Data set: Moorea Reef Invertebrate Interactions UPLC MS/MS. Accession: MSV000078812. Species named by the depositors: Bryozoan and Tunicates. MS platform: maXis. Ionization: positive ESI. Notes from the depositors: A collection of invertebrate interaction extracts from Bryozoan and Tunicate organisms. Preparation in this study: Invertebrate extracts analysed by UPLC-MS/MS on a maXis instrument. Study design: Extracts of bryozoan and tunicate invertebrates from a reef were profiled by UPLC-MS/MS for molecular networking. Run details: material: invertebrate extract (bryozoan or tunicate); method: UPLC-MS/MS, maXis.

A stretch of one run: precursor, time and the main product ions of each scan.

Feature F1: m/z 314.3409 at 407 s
[118.0271,98;120.0888,92;130.9311,87;158.9803,79;172.1084,89;194.9467,79;244.0259,89;250.9376,77;272.9447,87;296.3301,100]

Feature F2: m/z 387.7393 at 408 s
[173.1328,32;261.1083,30;276.2207,30;324.3737,35;341.1803,100;342.2192,30;359.2031,33;360.2609,32;364.4088,32;364.9254,42]

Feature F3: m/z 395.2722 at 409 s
[187.1557,57;244.1686,63;268.2136,74;306.1839,64;336.9922,67;339.1462,68;368.1924,59;375.3060,75;390.8023,58;395.2772,100]

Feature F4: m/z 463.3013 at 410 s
[184.0693,14;230.1930,8;254.1550,8;281.1045,9;330.8860,8;335.1945,8;389.9024,8;392.8496,9;455.5573,9;463.3023,100]

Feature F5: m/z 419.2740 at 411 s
[140.1433,18;150.1119,18;159.0429,17;172.1187,19;194.1004,18;240.0217,19;262.9916,18;276.9349,18;284.2895,33;419.2746,100]

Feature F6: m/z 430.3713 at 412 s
[81.0140,12;184.0935,13;253.2393,12;256.2646,100;257.2612,18;297.2824,13;322.8741,12;333.1728,14;341.1709,19;430.3662,32]

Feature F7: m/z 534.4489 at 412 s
[212.2428,37;213.0375,33;219.1742,81;248.9907,37;256.2617,100;272.2875,33;386.8918,36;415.4833,37;532.3768,44;534.4451,47]

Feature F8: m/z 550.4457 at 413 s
[130.0472,19;133.9662,17;164.9895,17;184.0709,17;185.0718,19;192.0783,17;245.2326,16;256.2617,100;256.2887,20;550.4433,29]

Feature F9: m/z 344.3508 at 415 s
[111.0481,68;134.1114,53;136.1088,62;145.1107,60;173.1301,100;199.9772,70;209.1309,57;287.9656,79;332.9590,62;341.2411,54]

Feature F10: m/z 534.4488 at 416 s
[219.1733,32;256.2602,100;305.2103,27;404.7895,20;425.0657,26;447.2805,23;473.2849,21;489.7824,23;532.3839,23;534.4541,60]

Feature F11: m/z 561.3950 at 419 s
[116.0518,13;184.0695,14;192.0719,13;251.1392,13;256.2575,19;288.9135,24;318.0996,17;356.1937,14;397.9915,16;561.3940,100]

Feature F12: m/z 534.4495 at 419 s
[104.1055,18;217.0101,19;228.2285,22;256.2615,100;256.3128,21;274.2738,18;312.0766,19;447.2825,29;473.2947,21;534.4484,48]

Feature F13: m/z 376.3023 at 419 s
[139.0201,66;157.1050,64;174.1260,64;184.0697,62;184.1234,62;189.1447,66;288.1884,65;319.3460,58;351.2820,71;374.3016,100]

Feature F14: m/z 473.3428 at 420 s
[236.1395,9;270.1258,10;284.8820,11;289.2088,10;310.9073,11;352.8865,10;383.1687,10;387.9294,12;421.6728,10;473.3416,100]

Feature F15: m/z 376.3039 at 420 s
[162.0772,47;173.1090,35;184.0751,100;186.0119,38;261.1498,38;282.9148,37;318.0781,39;331.2128,61;333.9543,39;374.3657,47]

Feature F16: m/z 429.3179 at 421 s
[130.9993,15;143.1067,21;200.2087,19;288.8842,15;311.2961,36;322.6599,16;369.2771,17;387.2599,15;427.2968,17;429.3173,100]

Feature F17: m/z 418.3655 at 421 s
[135.0874,24;157.0476,26;159.0429,27;181.1398,30;264.0572,25;284.2933,100;285.3000,61;313.3285,25;337.3794,26;356.3474,27]

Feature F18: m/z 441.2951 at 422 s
[137.1293,47;258.1501,48;309.1739,49;342.1748,46;386.7943,44;395.2704,100;397.6660,46;401.7179,53;402.0329,51;404.2961,57]

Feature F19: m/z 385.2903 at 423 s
[123.0096,21;136.9315,19;141.0726,21;197.1272,21;232.1862,21;271.8385,19;333.2531,21;341.1718,45;342.1916,22;385.2919,100]

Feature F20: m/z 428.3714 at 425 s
[121.0607,44;149.0952,45;173.0805,42;184.0723,91;240.1576,44;242.1374,47;256.2663,54;266.1660,42;311.2916,100;313.2444,50]

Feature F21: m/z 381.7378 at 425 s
[293.2245,77;293.9367,81;308.9015,75;313.2027,86;331.2164,73;334.1616,78;339.2016,100;359.1806,78;379.2082,77;379.3137,98]

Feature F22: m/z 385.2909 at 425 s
[123.0802,49;136.9338,47;172.9471,53;202.9899,63;239.0554,48;267.1661,55;290.8927,54;332.8539,48;337.1679,47;341.1826,100]

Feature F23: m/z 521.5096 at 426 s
[200.2024,53;353.3137,62;395.2716,62;424.4755,56;433.4848,60;442.9989,67;451.5209,55;507.4779,100;507.9872,54;514.2371,56]

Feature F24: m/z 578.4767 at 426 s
[215.0310,43;220.9319,38;250.1788,41;280.2982,46;284.2908,57;286.9708,46;372.8827,42;474.8787,39;504.6753,43;578.4789,100]

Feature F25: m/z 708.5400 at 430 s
[162.0719,22;184.0748,28;317.1990,20;438.2474,17;470.8992,27;521.7789,19;541.6276,21;565.7335,26;691.5469,18;708.5389,100]

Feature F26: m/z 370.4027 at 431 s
[118.9188,5;202.2141,14;230.2473,19;258.2781,5;296.3281,5;322.1918,5;352.3833,8;359.8362,5;368.4212,5;370.4021,100]

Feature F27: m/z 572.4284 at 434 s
[211.1462,43;227.2122,43;256.2604,100;272.2483,42;297.1609,68;323.2711,47;395.2898,42;448.2512,42;488.5374,46;572.4244,53]

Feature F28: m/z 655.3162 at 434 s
[143.8667,34;259.1641,43;267.1156,30;283.1223,31;313.1173,42;433.1880,42;471.2619,30;600.2512,100;623.0880,31;655.3191,46]

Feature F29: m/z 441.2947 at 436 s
[98.1061,66;121.1306,58;178.1009,54;383.3322,81;386.7863,54;395.2713,100;395.7746,87;401.4627,56;404.2773,50;412.2585,53]

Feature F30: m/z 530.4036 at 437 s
[95.0085,9;123.0801,10;228.1968,9;228.2310,100;229.2353,12;323.1606,8;386.9159,8;513.0566,10;528.4879,12;530.4025,37]

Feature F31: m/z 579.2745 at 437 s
[135.1175,21;159.1133,20;284.2997,37;295.1655,19;367.0829,21;386.2706,21;450.8577,20;555.1210,19;561.2722,32;579.2734,100]

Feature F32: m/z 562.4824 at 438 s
[136.0604,38;151.0688,44;159.0857,42;220.0563,38;284.2934,82;316.2896,42;318.1139,44;371.1181,52;409.3122,44;562.4753,100]

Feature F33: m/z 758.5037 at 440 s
[109.8442,23;164.0059,48;184.0713,33;617.4928,42;618.4822,33;627.7142,24;715.4594,100;716.4653,48;717.4650,30;758.5016,44]

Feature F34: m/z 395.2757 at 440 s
[215.0923,42;242.2395,37;284.0101,39;284.1643,39;386.2022,40;386.2651,39;386.7632,45;387.3698,44;392.3289,88;393.3354,100]

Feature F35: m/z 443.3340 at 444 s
[95.0840,13;105.0713,14;109.1011,11;153.0331,12;221.0159,13;244.9118,11;281.2144,12;312.3245,11;346.2337,13;443.3318,100]

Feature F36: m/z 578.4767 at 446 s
[168.1133,30;221.1312,31;250.1124,30;251.1578,40;284.2934,70;341.2113,34;371.2133,31;377.8764,33;508.6143,32;578.4765,100]

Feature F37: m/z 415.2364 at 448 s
[105.0692,13;211.1498,13;238.1485,12;258.0362,11;295.1956,21;313.2048,100;314.2096,12;331.2148,89;341.1736,12;350.2271,12]

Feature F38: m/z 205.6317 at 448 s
[56.9177,48;98.9760,77;112.9897,62;114.9294,41;116.9855,33;120.0907,32;131.0015,100;147.1148,37;149.0152,40;150.0142,85]

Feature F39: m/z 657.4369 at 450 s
[163.1109,30;259.1690,41;267.1212,100;268.1263,30;297.2394,24;323.1842,89;324.1868,24;325.2076,20;433.1816,25;527.2943,27]

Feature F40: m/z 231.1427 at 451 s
[95.9412,48;112.8916,57;117.0824,49;130.9651,43;131.0033,100;149.0220,48;164.9876,40;167.0370,44;170.9931,42;188.0028,38]

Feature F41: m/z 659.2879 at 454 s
[184.0730,19;219.1686,15;267.1234,48;323.1825,45;324.1833,21;415.1725,22;433.1836,17;527.3099,23;528.2968,23;659.2849,100]

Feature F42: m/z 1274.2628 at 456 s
[352.4345,20;353.2645,100;354.2715,58;356.2759,23;602.4442,26;637.4279,37;660.3127,21;677.4005,20;890.7268,19;943.9943,58]

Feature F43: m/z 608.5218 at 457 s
[113.1390,42;184.0719,51;222.1379,40;237.2961,36;338.3698,37;353.2647,100;388.2308,37;458.4780,44;533.1204,35;606.4988,48]

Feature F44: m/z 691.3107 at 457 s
[115.0851,19;154.1694,22;184.0719,18;229.0565,18;414.2711,19;433.3599,18;518.6844,23;581.2480,29;637.3058,21;691.3114,100]

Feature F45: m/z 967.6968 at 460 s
[353.2586,22;431.9283,13;521.7146,13;637.3059,46;637.4186,100;638.3046,22;638.4274,35;639.3040,17;639.4085,27;640.4091,15]

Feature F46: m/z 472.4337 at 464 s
[115.0404,11;144.1029,10;159.0804,10;257.2686,11;283.2625,100;284.2650,16;305.2517,10;373.3279,11;375.0670,11;470.4156,12]

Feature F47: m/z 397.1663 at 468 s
[144.0862,69;147.1174,94;174.0996,63;188.0792,59;191.1000,76;211.1518,62;248.9530,71;343.1883,100;353.7238,60;363.3023,59]

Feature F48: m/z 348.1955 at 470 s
[140.9685,54;169.0817,48;193.0847,47;219.1720,78;221.1815,47;237.0573,46;237.1491,49;297.0647,50;335.1534,100;337.1820,46]

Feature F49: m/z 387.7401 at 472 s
[86.0634,28;131.0811,29;135.1242,29;161.1326,26;178.9910,27;248.1282,28;288.6877,28;330.9326,28;341.1803,100;342.1782,34]

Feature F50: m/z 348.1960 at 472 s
[179.1485,8;219.1742,100;220.1743,20;236.1209,9;279.0902,18;317.1369,37;323.1812,10;335.1508,38;336.1548,13;348.1949,13]

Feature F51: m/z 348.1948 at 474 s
[149.1967,13;203.1408,17;219.1722,100;220.1807,29;227.1068,12;234.1596,13;317.1346,26;320.8954,19;323.1775,13;335.1520,33]

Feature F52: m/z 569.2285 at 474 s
[153.0132,20;168.0769,21;184.0676,23;226.9450,23;242.2512,20;312.2163,21;382.3236,22;458.2944,24;566.4702,22;569.2274,100]

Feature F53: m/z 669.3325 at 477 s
[181.0201,41;283.1354,30;313.1169,35;369.1802,87;383.1933,40;503.7142,33;557.2045,37;613.2675,93;614.2676,50;669.3318,100]

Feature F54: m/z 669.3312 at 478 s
[204.0877,26;263.1657,28;313.1210,27;369.1833,100;557.1981,54;557.2033,26;572.9659,27;613.2695,54;614.2820,27;669.3307,49]

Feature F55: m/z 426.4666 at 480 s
[143.0900,17;145.1057,14;147.1150,12;163.1526,14;172.9913,14;174.1836,15;195.9614,14;230.2464,100;258.0445,14;274.1945,13]

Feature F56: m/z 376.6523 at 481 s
[57.8927,26;147.1147,100;161.1293,23;184.0747,73;250.1691,30;314.2479,21;317.2520,40;331.2256,22;358.6525,29;364.6704,24]

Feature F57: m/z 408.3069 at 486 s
[108.0399,38;135.0038,37;173.0965,100;185.0825,43;229.0685,38;248.1752,48;250.1822,76;257.2430,42;310.9211,48;341.1796,41]

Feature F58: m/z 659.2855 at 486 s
[111.1150,55;139.1137,22;184.0737,22;205.1886,34;297.2409,29;302.2185,26;313.2542,34;402.7865,23;521.5031,30;659.2888,100]

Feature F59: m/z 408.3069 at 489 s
[104.1091,25;107.0869,30;133.0981,36;136.0752,37;173.0966,27;178.1155,51;192.1322,30;250.1769,100;295.1991,31;314.2195,27]

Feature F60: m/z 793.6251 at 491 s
[184.0721,46;221.1732,63;222.1791,25;236.1628,26;250.1763,100;266.1711,34;362.3036,35;406.2884,22;408.3058,30;409.2879,22]

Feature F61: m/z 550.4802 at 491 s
[244.2274,38;272.2619,43;313.2027,49;319.2390,22;331.2238,52;355.1579,21;369.1240,23;404.8611,21;479.3529,21;550.4760,100]

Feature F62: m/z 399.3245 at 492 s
[125.0005,55;139.0739,47;154.1200,50;173.0946,66;175.1147,55;191.1063,100;192.1174,51;198.2146,50;213.1420,47;215.1425,65]

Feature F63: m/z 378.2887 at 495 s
[112.0294,68;130.9996,28;223.0493,47;245.1563,100;254.1595,40;267.2690,32;323.2226,35;341.2413,24;342.3017,29;359.2458,33]

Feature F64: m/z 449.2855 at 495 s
[133.1066,72;137.0220,52;153.0157,52;159.1229,57;226.0470,63;283.2122,61;329.2400,86;381.2937,100;382.3081,53;447.2834,94]

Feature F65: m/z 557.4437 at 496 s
[245.1560,9;288.9205,13;378.2887,100;378.7902,54;379.2958,14;379.7846,8;380.7310,9;382.2888,9;517.3713,8;555.3212,8]

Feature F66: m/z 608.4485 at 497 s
[117.0909,12;236.1728,12;314.6778,10;334.3461,10;366.3088,10;397.7525,10;466.1884,11;470.3763,11;590.5528,12;608.4504,100]

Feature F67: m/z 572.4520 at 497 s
[256.2615,100;257.2666,13;268.2685,10;269.3022,10;281.6879,10;367.2115,11;378.2279,11;511.4751,11;536.1368,10;572.4483,99]

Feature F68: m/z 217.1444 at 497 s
[98.9739,40;102.8950,34;112.9872,47;123.0136,39;131.0043,100;132.0095,40;149.0124,72;167.0266,45;168.0280,50;174.9718,50]

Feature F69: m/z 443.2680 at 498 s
[256.2772,20;289.1643,22;323.2231,71;341.2368,100;342.2446,47;351.1134,31;359.2460,74;360.2459,28;391.3445,21;402.7946,21]

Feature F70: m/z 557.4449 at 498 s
[194.2192,14;255.1608,13;255.1925,13;341.2367,14;375.1975,14;378.2870,100;378.7928,62;379.2885,25;418.8831,15;529.4157,13]

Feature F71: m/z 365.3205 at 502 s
[50.0557,23;95.0876,25;150.0143,27;157.0524,28;157.1010,100;159.1171,34;184.0908,24;225.1630,23;265.1959,24;349.9891,28]

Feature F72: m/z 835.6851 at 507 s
[98.9807,9;116.0303,10;125.0006,9;158.9626,9;168.0824,9;184.0730,100;200.1995,8;402.2722,9;523.4748,10;835.6918,9]

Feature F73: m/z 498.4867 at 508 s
[158.9642,45;228.2321,35;255.2319,36;269.2433,44;283.2621,65;284.2645,38;297.2749,27;311.2940,100;312.2920,44;498.4866,77]

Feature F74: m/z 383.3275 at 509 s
[145.1035,54;157.0994,54;159.1148,46;169.0986,65;184.0723,76;199.1439,39;211.1465,100;225.1638,71;343.1916,62;365.3179,71]

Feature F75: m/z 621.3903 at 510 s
[186.0744,18;284.1776,19;307.0823,19;311.2897,21;340.3550,23;499.2030,17;519.9723,22;618.4991,17;619.3727,22;621.3881,100]

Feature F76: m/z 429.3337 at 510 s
[111.9724,53;121.0650,67;121.1000,64;158.9656,66;184.0721,84;203.0548,55;224.1258,63;228.0765,58;343.1901,100;396.9405,51]

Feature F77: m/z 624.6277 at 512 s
[311.2976,30;326.3056,31;340.3560,26;512.6733,23;545.2462,34;605.2758,24;621.3953,26;622.3971,55;622.5394,35;624.6262,100]

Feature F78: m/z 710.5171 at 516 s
[107.0850,27;163.1486,41;184.0727,100;241.1937,29;298.2865,23;368.3157,27;514.4608,22;530.4504,43;692.5098,24;708.4595,27]

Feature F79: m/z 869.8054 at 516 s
[184.0733,20;366.1267,18;432.2224,19;451.3262,25;452.3217,17;534.4843,100;535.4933,52;732.4995,20;794.4647,20;804.4707,17]

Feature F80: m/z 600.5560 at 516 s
[99.0797,42;173.1319,44;221.1284,40;311.2933,53;322.8743,47;344.3080,66;411.7903,44;534.4869,60;598.4103,46;600.5537,100]

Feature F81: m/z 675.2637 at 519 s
[226.9544,18;335.1799,17;339.2853,18;407.1387,31;571.2344,17;672.4297,18;672.4868,23;672.9267,19;673.4976,26;675.2633,100]

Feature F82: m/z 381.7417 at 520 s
[112.0752,17;184.0733,100;192.8580,16;269.1458,16;282.2800,17;300.2852,19;327.8500,19;343.1937,82;361.2027,31;362.2169,17]

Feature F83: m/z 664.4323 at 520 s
[109.1031,21;168.1029,23;333.2378,21;391.9549,20;424.3232,19;482.3928,21;521.4946,100;536.8882,21;624.4037,19;664.4255,34]

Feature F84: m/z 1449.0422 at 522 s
[204.0905,15;361.2753,17;484.2884,25;512.5019,19;724.5227,100;725.5277,52;726.5255,37;727.5745,19;728.5715,24;730.5317,25]

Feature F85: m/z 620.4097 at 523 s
[111.1131,25;152.0064,34;166.0848,27;193.1539,28;255.1327,35;340.1103,23;400.7220,26;415.2485,27;579.2057,23;620.4105,100]

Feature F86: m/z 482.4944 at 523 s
[95.0822,14;199.0558,13;218.9393,16;247.1739,13;266.2888,13;311.2908,23;423.9510,13;450.4688,100;451.3981,12;451.4609,18]

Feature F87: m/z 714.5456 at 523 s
[125.1318,19;184.0744,100;209.1050,17;249.0851,17;289.1412,18;335.2664,22;411.2013,18;496.2921,19;711.6228,19;714.5486,54]

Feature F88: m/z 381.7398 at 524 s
[161.9633,20;184.0700,74;342.1895,18;343.1912,100;344.1925,29;347.1805,19;361.0826,19;361.2044,35;362.2151,29;362.2586,19]

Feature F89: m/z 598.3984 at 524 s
[137.0944,18;155.0995,19;188.0984,18;197.1330,18;221.1107,19;259.0681,19;372.1608,19;596.4983,20;596.5947,39;598.3939,100]

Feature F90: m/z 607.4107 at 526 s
[123.1132,6;186.0717,7;187.0715,8;352.3078,6;407.2635,6;501.3213,8;515.3466,11;516.3531,7;576.3892,7;607.4115,100]

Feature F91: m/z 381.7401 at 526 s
[109.0077,35;134.1021,32;175.9496,35;184.0734,100;211.1434,35;240.1020,32;265.2512,34;300.2823,35;343.1888,65;361.2048,45]

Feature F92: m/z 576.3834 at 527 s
[144.0768,21;188.0931,22;214.2122,30;254.1394,22;316.2117,29;391.3100,22;534.1090,22;573.5190,40;574.5338,26;576.3850,100]

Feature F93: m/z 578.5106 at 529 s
[105.0734,9;110.9287,12;121.1000,11;197.1327,10;250.1473,10;273.2733,10;310.2836,10;576.3809,12;576.4329,10;578.5109,100]

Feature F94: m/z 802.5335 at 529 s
[146.9897,17;178.1621,16;184.0734,100;185.0806,19;226.9485,38;619.4714,22;621.4930,16;743.4724,35;744.4398,19;802.5336,43]

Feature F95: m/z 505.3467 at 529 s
[199.0558,20;246.0994,19;249.1081,100;250.1107,29;304.8144,20;309.0726,19;361.2755,24;503.3952,24;503.4427,20;505.3511,32]

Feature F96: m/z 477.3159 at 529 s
[104.1038,55;125.0562,44;153.0551,100;221.1167,33;223.0967,34;253.0782,34;285.0702,33;305.1682,47;365.1848,60;477.3110,55]

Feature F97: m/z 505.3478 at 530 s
[107.0871,16;118.0638,14;123.1220,14;249.1084,100;250.1146,31;332.9009,15;371.1755,15;424.1764,18;458.2956,16;502.4258,15]

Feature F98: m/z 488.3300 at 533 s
[133.0829,16;235.0895,14;308.2899,16;309.1915,15;331.9255,14;337.2408,19;346.7562,22;421.3237,15;485.1672,14;488.3300,100]

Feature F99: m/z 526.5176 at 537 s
[242.2448,12;256.2639,44;257.2685,9;270.2785,16;283.2613,100;284.2672,22;297.2772,39;298.2832,9;311.2937,17;526.5181,45]

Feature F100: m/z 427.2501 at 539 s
[164.9846,66;179.0023,49;180.9778,100;194.9940,55;198.9912,42;210.9891,43;213.0061,62;214.9831,56;228.9992,84;283.0616,54]
